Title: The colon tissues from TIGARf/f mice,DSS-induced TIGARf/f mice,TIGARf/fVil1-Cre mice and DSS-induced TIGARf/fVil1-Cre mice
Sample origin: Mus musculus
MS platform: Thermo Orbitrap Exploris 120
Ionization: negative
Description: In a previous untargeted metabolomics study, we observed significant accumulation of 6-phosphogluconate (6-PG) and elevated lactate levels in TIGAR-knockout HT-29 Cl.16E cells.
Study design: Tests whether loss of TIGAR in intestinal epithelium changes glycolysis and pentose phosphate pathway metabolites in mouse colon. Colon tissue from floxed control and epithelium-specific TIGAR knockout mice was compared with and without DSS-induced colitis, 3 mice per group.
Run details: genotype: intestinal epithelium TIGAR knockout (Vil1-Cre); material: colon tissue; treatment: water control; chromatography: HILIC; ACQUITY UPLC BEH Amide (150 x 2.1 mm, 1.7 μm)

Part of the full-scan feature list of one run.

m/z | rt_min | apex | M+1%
99.9258 | 5.05 | 2.9e5 | -
244.9655 | 5.05 | 2.9e5 | -
257.9837 | 5.05 | 2.4e5 | -
203.0872 | 5.05 | 2.0e5 | -
205.9632 | 5.05 | 1.8e5 | -
73.0295 | 5.06 | 4.0e5 | -
210.9590 | 5.06 | 1.4e5 | -
103.0401 | 5.07 | 5.7e5 | -
120.0316 | 5.07 | 3.9e5 | -
124.0404 | 5.07 | 2.8e5 | -
329.0165 | 5.07 | 2.8e5 | -
344.0170 | 5.07 | 1.4e5 | -
110.0612 | 5.08 | 2.8e5 | -
377.0893 | 5.08 | 1.9e5 | -
134.0473 | 5.08 | 3.1e5 | -
152.0717 | 5.08 | 2.4e5 | -
184.0616 | 5.09 | 4.8e5 | 11
348.1040 | 5.09 | 3.2e5 | 19
132.8679 | 5.09 | 3.6e5 | -
118.9926 | 5.09 | 2.5e5 | -
312.1301 | 5.09 | 2.0e5 | -
162.9824 | 5.09 | 1.7e5 | -
258.0750 | 5.10 | 4.2e5 | 9
93.0206 | 5.10 | 2.5e5 | -
254.0340 | 5.10 | 2.0e5 | -
285.0942 | 5.10 | 1.6e5 | -
279.0621 | 5.10 | 1.5e5 | -
222.0983 | 5.10 | 6.9e5 | 10
99.0281 | 5.10 | 6.1e5 | 12
210.0384 | 5.11 | 3.5e5 | -
321.1303 | 5.11 | 3.5e5 | 15
164.0717 | 5.11 | 3.2e5 | 13
119.0350 | 5.11 | 3.0e5 | -
142.9986 | 5.11 | 1.5e5 | -
426.0825 | 5.11 | 1.5e5 | -
203.0231 | 5.11 | 2.0e5 | -
180.0278 | 5.12 | 8.6e5 | 8
256.0139 | 5.12 | 2.7e5 | -
219.0387 | 5.12 | 7.1e5 | 10
274.9846 | 5.12 | 1.5e5 | -
221.0667 | 5.13 | 5.4e5 | 12
125.0245 | 5.13 | 2.5e5 | -
320.0989 | 5.13 | 1.7e5 | -
463.0116 | 5.14 | 1.7e5 | -
99.0281 | 5.16 | 4.4e5 | -
130.0874 | 5.17 | 4.7e5 | 8
93.0206 | 5.18 | 2.2e5 | -
116.9725 | 5.18 | 2.1e5 | -
305.0231 | 5.19 | 3.5e5 | -
112.9858 | 5.19 | 1.1e6 | -
357.0610 | 5.19 | 6.4e5 | 17
143.9915 | 5.19 | 5.6e5 | -
379.0429 | 5.19 | 2.0e5 | -
100.0040 | 5.19 | 1.8e5 | -
387.0256 | 5.19 | 1.4e5 | 16
87.0091 | 5.20 | 3.2e5 | -
254.0341 | 5.20 | 2.6e5 | 8
119.9470 | 5.22 | 2.4e5 | -
132.8679 | 5.22 | 2.6e5 | -
120.0316 | 5.23 | 3.6e5 | -
93.0207 | 5.23 | 2.1e5 | -
189.0405 | 5.24 | 7.2e5 | 9
129.0193 | 5.24 | 2.2e5 | -
127.0013 | 5.24 | 1.9e5 | -
119.9470 | 5.24 | 2.5e5 | -
119.0170 | 5.25 | 2.7e5 | -
167.8776 | 5.25 | 2.5e5 | -
202.0263 | 5.25 | 1.4e5 | -
158.9391 | 5.26 | 5.3e5 | -
282.0844 | 5.27 | 2.8e5 | 13
83.0251 | 5.27 | 2.4e5 | -
93.0207 | 5.27 | 2.1e5 | -
111.0200 | 5.28 | 6.8e5 | 5
381.0086 | 5.28 | 2.4e5 | 17
119.0170 | 5.28 | 3.8e5 | -
155.0099 | 5.28 | 2.4e5 | -
88.0404 | 5.28 | 1.7e5 | -
130.0510 | 5.29 | 3.4e5 | -
352.1244 | 5.29 | 2.1e5 | 13
132.8679 | 5.29 | 2.5e5 | -
176.0023 | 5.29 | 1.5e5 | -
213.0172 | 5.30 | 2.7e5 | 8
177.0405 | 5.30 | 2.4e5 | -
84.0091 | 5.30 | 1.7e5 | -
72.9931 | 5.30 | 1.5e5 | -
159.0299 | 5.30 | 1.5e5 | -
87.0088 | 5.30 | 1.1e6 | 4
287.9942 | 5.30 | 4.4e5 | 14
75.0088 | 5.30 | 3.2e5 | -
117.0193 | 5.30 | 3.0e5 | -
174.0020 | 5.30 | 2.9e5 | -
99.0088 | 5.30 | 2.4e5 | -
129.0194 | 5.30 | 1.9e5 | -
223.9543 | 5.31 | 1.7e5 | -
196.9943 | 5.31 | 1.4e5 | -
118.9926 | 5.32 | 2.5e5 | -
116.9286 | 5.32 | 2.4e5 | -
130.0874 | 5.32 | 3.8e5 | -
120.0316 | 5.33 | 3.5e5 | -
169.8777 | 5.33 | 2.2e5 | -
